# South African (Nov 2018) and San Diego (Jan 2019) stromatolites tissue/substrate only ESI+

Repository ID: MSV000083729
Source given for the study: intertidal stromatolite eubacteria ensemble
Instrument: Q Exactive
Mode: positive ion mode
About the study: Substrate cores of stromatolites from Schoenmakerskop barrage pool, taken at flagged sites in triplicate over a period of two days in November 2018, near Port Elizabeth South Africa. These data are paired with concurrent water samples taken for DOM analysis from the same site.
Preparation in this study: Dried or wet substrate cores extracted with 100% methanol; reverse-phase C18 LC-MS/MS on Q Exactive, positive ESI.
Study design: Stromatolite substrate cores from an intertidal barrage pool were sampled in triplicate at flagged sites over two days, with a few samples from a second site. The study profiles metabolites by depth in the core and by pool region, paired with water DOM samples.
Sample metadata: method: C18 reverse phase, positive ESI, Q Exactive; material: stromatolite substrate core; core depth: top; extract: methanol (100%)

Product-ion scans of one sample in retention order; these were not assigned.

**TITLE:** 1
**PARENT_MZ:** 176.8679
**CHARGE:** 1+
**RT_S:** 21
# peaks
80.9481=100; 82.9451=42; 121.9852=14; 131.0189=16; 136.0011=8
139.9955=11; 149.0299=5; 154.0116=9; 159.0142=5

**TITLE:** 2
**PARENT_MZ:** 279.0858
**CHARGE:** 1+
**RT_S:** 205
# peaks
80.9482=24; 102.0381=5; 130.0855=5; 137.8680=5; 279.0857=100

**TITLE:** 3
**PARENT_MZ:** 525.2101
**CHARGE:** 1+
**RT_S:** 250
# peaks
105.0335=12; 193.8442=4; 195.7841=4; 221.1182=8; 261.1089=7
409.1241=5; 449.4816=4; 475.3698=4; 483.3460=5; 525.2095=100

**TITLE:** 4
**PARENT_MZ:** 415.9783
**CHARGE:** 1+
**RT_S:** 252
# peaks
168.0444=9; 204.0813=3; 233.0836=21; 260.0710=11; 261.0785=26
288.0653=13; 289.0728=3; 387.9830=3; 397.9662=3; 415.9778=100

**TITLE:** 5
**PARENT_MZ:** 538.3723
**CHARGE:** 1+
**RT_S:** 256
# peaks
435.3082=20; 451.3033=100; 461.2873=15; 479.2991=11; 538.3719=44

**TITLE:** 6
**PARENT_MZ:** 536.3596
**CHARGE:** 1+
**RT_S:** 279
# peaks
104.1071=100; 132.1020=19; 536.3588=72

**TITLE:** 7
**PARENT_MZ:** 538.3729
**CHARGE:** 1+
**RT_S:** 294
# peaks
104.1071=100; 132.1020=19; 538.3742=69

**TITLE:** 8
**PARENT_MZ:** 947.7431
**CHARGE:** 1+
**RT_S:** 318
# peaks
144.1020=8; 236.1493=40; 275.7178=4; 456.3703=19; 474.3797=100
694.9117=5; 793.1141=5

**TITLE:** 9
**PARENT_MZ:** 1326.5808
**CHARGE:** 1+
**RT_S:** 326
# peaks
155.0702=100; 241.1066=20; 259.1175=13; 327.1452=8; 435.3099=9
761.2238=8; 838.3665=8; 841.2687=9; 878.4111=9; 1021.3532=8

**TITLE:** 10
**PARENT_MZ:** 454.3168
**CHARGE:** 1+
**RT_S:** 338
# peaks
99.0805=10; 121.0646=10; 149.0597=29; 166.0863=31; 167.0704=13
194.0812=100; 195.0651=41; 199.0965=12; 212.0919=19; 227.0915=16

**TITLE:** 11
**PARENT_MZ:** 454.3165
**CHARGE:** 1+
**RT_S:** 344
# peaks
99.0805=17; 121.0646=7; 149.0599=21; 166.0864=30; 167.0707=7
181.0858=12; 194.0813=100; 195.0651=19; 212.0919=12; 227.0917=13

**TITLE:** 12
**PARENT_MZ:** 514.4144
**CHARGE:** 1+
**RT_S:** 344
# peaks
144.1022=5; 236.1492=75; 300.2522=3; 496.4010=18; 514.4106=100
